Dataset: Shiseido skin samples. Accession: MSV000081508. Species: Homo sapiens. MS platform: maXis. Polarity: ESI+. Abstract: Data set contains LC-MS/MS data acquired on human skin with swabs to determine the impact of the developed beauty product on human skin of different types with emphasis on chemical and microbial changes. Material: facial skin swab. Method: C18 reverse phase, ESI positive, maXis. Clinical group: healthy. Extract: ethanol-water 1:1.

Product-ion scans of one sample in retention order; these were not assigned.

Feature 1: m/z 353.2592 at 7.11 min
206.0860 999
333.8943 961
181.0761 819
149.1329 653
202.0328 653
207.0996 653
331.2922 653
201.1641 601
301.2399 533
349.3181 533

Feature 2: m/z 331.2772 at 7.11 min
239.2370 999
313.2726 980
240.2445 542
117.0703 473
313.3016 329
172.0663 326
199.1534 326
75.0420 320
267.0558 313
309.9008 260

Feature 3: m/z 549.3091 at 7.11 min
546.4031 999
357.1259 508
547.4135 453
480.2513 356
329.9893 330
358.1292 285
479.2326 285
313.8967 238
481.2606 238
537.4891 238

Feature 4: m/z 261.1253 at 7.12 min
261.1288 999
215.1750 126
249.9145 101
196.9387 71
194.9091 59

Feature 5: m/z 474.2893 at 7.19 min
255.2304 999
256.2309 372
471.2914 158
211.2095 150
455.3441 150
297.6851 145
103.0739 140
458.2136 132
471.7873 130
159.0992 127

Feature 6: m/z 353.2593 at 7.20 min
331.2155 999
175.1309 826
267.0612 720
331.3055 573
85.1042 460
350.7511 440
185.1120 413
211.7613 393
222.9060 340
309.2430 333

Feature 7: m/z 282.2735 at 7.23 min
282.2773 999
265.2483 158
247.2431 124
97.0655 93
125.0929 76
167.1463 71
135.1163 63
139.1095 54
248.2451 52
100.0781 51

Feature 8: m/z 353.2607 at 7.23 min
353.2648 999
284.9214 362
217.0228 283
223.9180 270
351.2758 237
99.1180 212
314.0791 182
339.2886 158

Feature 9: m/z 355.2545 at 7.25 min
339.2863 999
265.2589 628
247.2431 358
311.0911 348
283.2690 316
149.1304 254
353.2653 241
308.9070 217
111.1153 207
75.0419 196

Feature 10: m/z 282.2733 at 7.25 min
265.2533 999
156.1359 850
97.1004 685
121.0969 685
125.0926 685
242.8983 685
247.1317 578
125.1288 512

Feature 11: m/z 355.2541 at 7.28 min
265.2532 999
337.2032 681
247.2453 534
353.2793 408
132.0958 359
331.3159 338
259.2470 306
314.2889 269
116.0712 265
353.3485 261

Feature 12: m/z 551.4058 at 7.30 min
283.2614 999
551.4110 217
284.2639 202
357.1249 101
247.0161 83
358.1322 79
401.3264 75
337.2072 70
549.3131 69
133.9679 62

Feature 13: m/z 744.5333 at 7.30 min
255.2279 999
256.2348 278
221.1402 89
605.2728 73
283.1087 67
409.0392 65
466.3246 65
171.1388 64
301.1737 64
325.3136 63

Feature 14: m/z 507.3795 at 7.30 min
283.2637 999
317.1378 267
507.3837 234
275.1342 143
269.2441 142
480.8370 88
284.2655 86
487.9238 83
357.3277 76
234.0812 75

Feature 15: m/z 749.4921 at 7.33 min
749.5033 999
745.1184 432
394.3354 399
747.4967 373
466.6860 320
504.1083 310
625.3353 293
251.1151 290
668.7062 290
103.0711 287

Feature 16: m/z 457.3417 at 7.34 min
455.3312 999
317.1552 360
382.2780 341
369.3722 293
283.2574 283
311.2495 283
199.1272 281
247.0318 271
336.1472 271
381.2661 242

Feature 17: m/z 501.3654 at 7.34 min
501.3722 999
103.0739 79
498.4937 65
259.0878 61
125.1273 60
498.7892 57
371.2352 56
498.4019 53
385.2502 52
312.2758 48

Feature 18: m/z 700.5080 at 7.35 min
255.2312 999
311.2875 506
700.5162 424
699.0026 308
228.2155 291
436.1825 255
117.0918 238
187.0291 213
697.6956 213
310.2843 204

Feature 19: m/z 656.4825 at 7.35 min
255.2299 999
256.2321 156
309.2870 84
311.2872 72
414.7131 60
654.4122 60
341.2137 52
478.7719 52
542.7551 52
310.2782 49

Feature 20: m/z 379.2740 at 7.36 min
266.0069 999
319.3894 980
377.3046 893
253.9439 873
337.2745 854
341.2219 669
377.2645 640
289.2038 630
339.2205 592
357.1016 543

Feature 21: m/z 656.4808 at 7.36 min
255.2305 999
256.2304 82
227.2015 81
311.2877 77
473.9362 70
233.1695 48
639.4574 46
183.0577 45
127.0845 41
256.2052 41

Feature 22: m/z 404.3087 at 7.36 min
404.3130 999
140.0383 333
95.0877 207
385.0777 129
336.2450 120
278.9028 88
325.1393 86
401.9584 84
370.8788 82
350.8273 68

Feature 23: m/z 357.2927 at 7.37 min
339.2900 999
265.2527 404
283.2593 301
143.1453 296
355.2794 272
118.0881 265
135.1120 238
332.8318 220
255.2408 195
167.1184 186

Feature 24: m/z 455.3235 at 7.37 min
245.9618 999
421.2724 891
395.1864 841
131.0449 808
345.2254 774
439.2915 716
315.0410 675
351.7367 658
453.3351 583
177.1094 491

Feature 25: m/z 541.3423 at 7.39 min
349.1644 999
289.1409 530
233.0784 401
350.1653 313
331.1564 302
332.1583 192
473.2876 161
455.2787 108
351.1731 98
290.1383 92

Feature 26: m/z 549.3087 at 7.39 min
357.1299 999
358.1310 226
537.9988 88
481.2585 63
119.0864 61
547.3677 59
445.2005 54
339.1187 53
515.1787 52
354.1761 49

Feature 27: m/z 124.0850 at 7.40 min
124.0848 999
106.9563 100

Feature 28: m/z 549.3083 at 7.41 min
357.1302 999
255.2274 162
133.0845 105
358.1290 96
526.3066 60
147.0998 58
359.1327 57
481.2682 53
527.9781 53
271.2588 52

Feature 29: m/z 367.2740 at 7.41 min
318.1576 999
199.0225 828
348.8358 632
153.1619 615
217.0461 598
329.8331 444
321.1431 418
221.0824 410

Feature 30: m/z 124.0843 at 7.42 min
124.0841 999
124.0337 242
123.0878 136
124.2382 47

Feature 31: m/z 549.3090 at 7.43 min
549.3171 999
357.1272 389
255.2295 138
358.1314 110
547.3483 70
133.0829 55
481.2516 42
536.9874 37
339.1138 32
221.1380 31

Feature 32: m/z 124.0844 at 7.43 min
124.0863 999
105.0682 110
105.9839 101

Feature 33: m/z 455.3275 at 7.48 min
455.3319 999
309.2786 131
443.1119 130
363.9473 101
448.7913 93
215.1266 92
376.1772 86
416.9308 84
397.2398 66
387.2087 58

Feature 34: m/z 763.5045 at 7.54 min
309.2762 999
760.9717 692
761.4822 669
301.8921 590
761.4062 553
695.4479 534
479.2456 520
486.8910 497
760.4766 479
139.1386 460

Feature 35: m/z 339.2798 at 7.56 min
339.2843 999
273.3388 88
304.1739 85
123.1157 82
296.9597 64
219.2084 61
337.1111 60
172.0793 55

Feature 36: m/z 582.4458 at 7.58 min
283.2628 999
565.4253 189
284.2656 170
327.1972 59
566.4413 57
579.4110 53
195.1455 53
208.1294 51
243.0573 49
580.4449 49

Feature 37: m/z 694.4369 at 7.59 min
692.4783 999
691.9731 804
311.2954 660
195.0430 567
692.3825 539
177.1102 502
420.8179 492
691.4552 446
300.7366 414
407.8100 414

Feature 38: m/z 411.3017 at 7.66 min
411.3039 999
217.1359 82
237.1453 63
252.9520 58
392.2705 57
394.2672 21

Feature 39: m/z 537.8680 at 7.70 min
537.8759 999
89.0577 754
536.3646 543
133.0844 528
529.3642 439
177.1113 363
535.3605 325
388.2836 262
161.1141 261
377.2086 244

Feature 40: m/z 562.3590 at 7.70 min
309.2786 999
547.4197 325
369.1461 260
356.0670 233
370.1428 223
310.2789 171
560.3842 164
311.2912 134
227.2039 122
135.0260 114

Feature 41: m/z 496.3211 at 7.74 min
496.3272 999
493.8377 78
485.8411 72
133.0839 66
494.3361 46
485.3454 37
493.3314 37
373.2046 34
344.2560 32
210.1122 25

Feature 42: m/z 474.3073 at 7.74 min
89.0608 999
377.2169 924
309.2748 631
472.3429 579
210.1139 546
90.0615 501
463.3232 501
344.2108 486
254.1432 446
351.7099 419

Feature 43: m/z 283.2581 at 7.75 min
265.2485 999
247.2414 713
225.2231 707
177.1145 585
199.1651 579
221.9148 524
263.8893 469
111.1166 420
153.1246 420
177.1787 408

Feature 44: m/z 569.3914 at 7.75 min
567.4611 999
487.3263 910
310.2058 899
552.4302 855
552.3926 821
435.3737 777
284.1136 766
552.4606 732
380.7429 711
566.4020 699

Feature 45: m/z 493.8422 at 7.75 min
202.9040 999
283.1729 889
369.1703 880
341.7789 745
492.2967 745
137.0968 703
177.1073 694
388.4255 643
308.2015 626
322.7430 618

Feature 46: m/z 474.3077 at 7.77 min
221.1657 999
424.1047 684
471.8122 650
218.0521 610
151.0714 583
436.7849 550
177.2172 543
437.2426 530
138.9015 523
210.1132 469

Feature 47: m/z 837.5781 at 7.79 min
834.6374 999
835.1159 638
763.9728 536
833.6511 513
835.5056 435
574.4313 412
557.4057 384
442.7968 379
133.0839 375
188.0809 375

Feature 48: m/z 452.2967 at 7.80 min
452.2900 999
114.8511 393
321.1224 393
173.1137 305
313.3062 297
133.0857 284
271.1497 222
333.1787 209
310.8661 201
382.2886 188

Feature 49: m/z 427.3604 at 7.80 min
390.8052 999
233.0628 989
110.1001 923
93.0713 799
425.3316 647
149.1364 532
389.8194 523
410.0109 438
247.2075 419
424.3162 352

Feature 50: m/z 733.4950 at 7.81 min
733.5056 999
257.1420 12
450.2446 9
351.1249 9
309.2755 9
316.3117 9
449.2272 9
685.2327 7
730.5045 7
147.0606 7

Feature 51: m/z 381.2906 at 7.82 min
338.3287 999
157.1012 985
363.3072 957
181.0509 943
364.3094 746
362.3012 718

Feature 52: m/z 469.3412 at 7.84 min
451.3374 999
413.2687 540
313.2548 532
312.2889 516
151.1123 508
282.8316 508
339.2881 363
453.4394 363
454.9783 363
455.3572 226

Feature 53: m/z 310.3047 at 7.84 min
310.3062 999
231.1567 397
219.8783 369
261.0733 351
141.1217 324
121.1014 320
291.2668 292
162.9291 279
294.2274 265
294.2847 226

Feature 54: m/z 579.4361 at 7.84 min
311.2924 999
579.4442 302
312.2937 166
497.3784 58
231.1435 49
415.7179 38
385.1584 35
386.1614 35
341.3087 35
532.6718 35

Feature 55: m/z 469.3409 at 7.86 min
339.2921 999
172.1688 643
405.2653 622
327.1147 594
423.3205 552
248.0160 545
152.1512 503
151.1011 475
226.0382 433
283.1414 426

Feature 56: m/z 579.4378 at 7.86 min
311.2941 999
312.2955 183
429.3506 98
473.3820 64
572.3751 58
513.3629 54
318.1966 54
577.3645 52
561.4266 41
189.1218 39

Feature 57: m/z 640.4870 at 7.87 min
311.2914 999
623.4693 621
624.4688 349
640.4932 239
312.2925 166
177.1127 138
133.0849 134
391.3019 126
193.1550 122
115.0763 112

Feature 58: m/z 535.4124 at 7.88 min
311.2928 999
312.2948 191
473.3844 39
429.3568 31
430.3487 29
385.3318 25
133.0834 24
101.0619 22
527.9972 22

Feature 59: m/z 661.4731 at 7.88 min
661.4825 999
659.4611 40
659.5237 19
563.3699 19
601.4140 18
658.5412 18
227.2059 17
610.3223 16
359.2905 16
178.1134 15

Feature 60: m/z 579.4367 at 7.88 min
311.2932 999
312.2968 244
145.0879 97
133.0846 68
189.1108 56
390.1806 54
107.0679 47
217.0832 43
503.7341 38
217.1404 36

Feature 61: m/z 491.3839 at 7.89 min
311.2901 999
491.3827 292
312.2925 175
207.1183 171
213.0511 171
226.1420 145
209.0058 131
416.8286 123
423.2043 122
376.1541 114

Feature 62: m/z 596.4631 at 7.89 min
311.2942 999
579.4419 266
429.3596 130
593.4078 108
307.3134 107
312.2915 106
163.0918 99
297.2732 98
177.1123 97
302.2284 92

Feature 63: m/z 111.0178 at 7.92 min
100.0121 999

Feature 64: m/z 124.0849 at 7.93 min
124.0865 999
123.0898 116
124.0389 73
123.0570 70
124.1332 34

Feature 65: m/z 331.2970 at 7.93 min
331.3003 999
313.2965 518
95.0113 231
166.1026 224
272.1208 219
162.9096 216
236.0940 214
126.1291 170
314.2910 163
289.9480 143

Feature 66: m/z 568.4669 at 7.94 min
551.4548 999
552.4473 501
327.1979 463
177.0898 361
107.0711 316
304.8541 316
384.7418 281
548.4658 278
528.1591 271
328.2079 265

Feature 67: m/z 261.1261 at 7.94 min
261.1282 999
236.9041 87
243.9263 87

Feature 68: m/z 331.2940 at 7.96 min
95.0171 999
313.2928 787
281.8668 720
117.0748 703
285.2612 609
292.8411 609
311.8809 609
314.8853 559
238.0838 550
293.2585 516

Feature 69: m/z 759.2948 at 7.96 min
286.0097 999
302.8382 980
147.1013 970
131.0741 912
757.0306 805
664.8477 786
446.7870 776
687.4744 757
270.1456 718
103.0751 708

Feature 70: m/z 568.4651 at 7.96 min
310.3018 999
85.0999 892
398.2392 727
140.0672 659
566.3727 543
165.0885 524
405.2310 524
365.2331 514
533.2551 504
539.7346 504

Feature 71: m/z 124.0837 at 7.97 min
124.0860 999
93.9572 58
83.0585 44
97.0770 39

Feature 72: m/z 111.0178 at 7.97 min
97.0094 999
100.0154 524
98.0064 510
87.9999 66

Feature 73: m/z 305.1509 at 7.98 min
281.8934 999
251.1538 926
260.8807 591
286.2830 525
222.8794 518
263.8923 335
303.1369 284
138.8977 270
180.1156 211
253.1023 131

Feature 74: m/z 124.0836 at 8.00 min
124.0859 999
107.0613 43
77.9179 7

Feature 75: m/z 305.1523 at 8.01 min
305.1559 999
253.9031 140
163.9036 132
223.1087 112
235.8921 67
262.8926 61
142.9296 27

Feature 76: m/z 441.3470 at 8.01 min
441.3496 999
438.7072 200
313.2740 188
184.8923 185
288.2368 182
240.9014 155
439.3131 149
439.4278 134
273.9871 103
311.2912 76

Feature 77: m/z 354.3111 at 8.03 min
331.2999 999
313.3033 574
96.9220 338
129.0784 319
295.2778 319
240.8927 311
332.3116 296
332.3828 292
333.3086 270
218.9332 262

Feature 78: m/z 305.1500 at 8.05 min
256.9231 999
202.1283 844
107.0673 784
81.0703 741
116.0570 698
261.1693 629
164.9097 525
289.2039 293

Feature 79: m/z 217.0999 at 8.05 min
217.1034 999
134.0720 195
121.1009 153
128.9707 120
90.9751 108
176.9551 106

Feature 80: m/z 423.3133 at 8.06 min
225.2289 999
320.1723 930
304.8931 919
282.9428 907
379.1668 896
217.1954 850
184.9813 838
284.8142 804
300.1315 804
175.0466 769

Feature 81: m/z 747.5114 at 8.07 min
177.1171 999
745.5056 975
693.9714 877
367.2659 845
147.1404 715
745.5568 699
490.1841 691
140.0715 666
743.5184 650
414.8065 625

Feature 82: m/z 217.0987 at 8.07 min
174.1006 999
80.9486 853
148.9421 833

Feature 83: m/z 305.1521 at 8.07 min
139.1521 999
131.0708 685
283.8989 454
100.9590 330

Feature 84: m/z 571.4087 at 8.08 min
571.4144 999
287.1458 185
569.3755 140
96.9391 121
166.0771 117
402.7227 115
283.2717 106
296.9112 105
174.0406 95
217.9966 95

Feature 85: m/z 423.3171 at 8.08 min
423.3203 999
148.9823 168
229.1868 131
118.0985 120
371.1995 118
220.8650 116
421.3169 112
310.9084 94
226.9464 73
218.9215 70

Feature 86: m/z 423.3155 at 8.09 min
240.9145 999
258.9341 727
226.9443 581
93.0683 575
243.8397 461
222.9067 411
286.8812 379
378.9665 354
421.5080 354
332.8330 348

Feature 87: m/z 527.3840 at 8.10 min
335.1380 999
87.0465 565
189.1508 544
191.1846 544
107.0851 528
322.1316 450
270.9615 424
259.0860 403
510.3593 371
267.2051 366

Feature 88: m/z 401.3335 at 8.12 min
383.3335 999
175.1124 845
95.0913 564
105.0661 471
169.1047 462
245.0961 423
384.3365 352
260.0655 321
141.1240 317
377.2714 317

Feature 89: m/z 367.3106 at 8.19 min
191.9000 999
282.8774 838
184.8893 827
365.2689 777
175.1306 757
320.8627 515
336.8935 494
197.0641 454
365.1355 414
362.2086 313

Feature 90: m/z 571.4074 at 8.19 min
569.4031 999
288.1436 458
95.0819 389
339.3211 381
139.0532 256
424.7142 248
402.2976 244
186.0758 225
525.9815 221
348.1705 210

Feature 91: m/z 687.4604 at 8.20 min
685.4849 999
309.2768 663
628.4857 422
684.4672 395
157.1154 345
685.3271 327
184.8832 321
274.8146 271
476.3054 237
626.0862 234

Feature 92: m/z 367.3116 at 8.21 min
349.1144 999
185.2137 282

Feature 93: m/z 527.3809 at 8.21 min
245.1365 999
511.4045 387
446.7058 371
337.0716 295
342.2830 289
512.4160 289
145.0189 263
525.3599 244
321.9369 235
343.7564 232

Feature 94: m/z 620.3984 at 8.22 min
617.9366 999
311.2974 482
538.3401 475
609.9299 475
385.3714 426
609.4121 395
113.0982 384
227.1972 367
618.7947 314
356.0836 307

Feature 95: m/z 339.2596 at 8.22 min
339.2631 999
252.1707 166
293.9315 154
320.9845 147
337.1048 130
311.0785 118
239.1781 107
242.1539 81
281.0680 36
166.9681 34

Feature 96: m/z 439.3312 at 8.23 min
437.2303 999
298.0583 690
162.9042 676
421.3376 587
347.7862 536
366.2845 477
404.7545 338
437.3206 338
320.8555 147

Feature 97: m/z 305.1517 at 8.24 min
305.1547 999
285.2681 100
281.9010 94
162.9061 88
247.1837 84
265.8810 71
176.1469 67
263.8965 65
261.8964 53
269.9156 46

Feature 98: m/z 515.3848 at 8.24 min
372.2776 999
371.2738 573
255.9610 483
512.3568 398
85.1030 308
370.6837 297
117.9666 294
337.9948 254
513.3931 229
513.8044 208

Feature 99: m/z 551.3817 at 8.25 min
537.0066 999
549.4111 745
549.3700 567
267.1193 516
357.1474 495
111.9799 487
537.5007 487
546.9046 457
89.0616 432
271.2061 419

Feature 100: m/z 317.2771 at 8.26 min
299.2730 999
317.2815 978
149.1357 310
175.1462 296
160.1170 236
297.7693 234
135.1145 198
233.2175 186
215.1758 184
161.1265 174
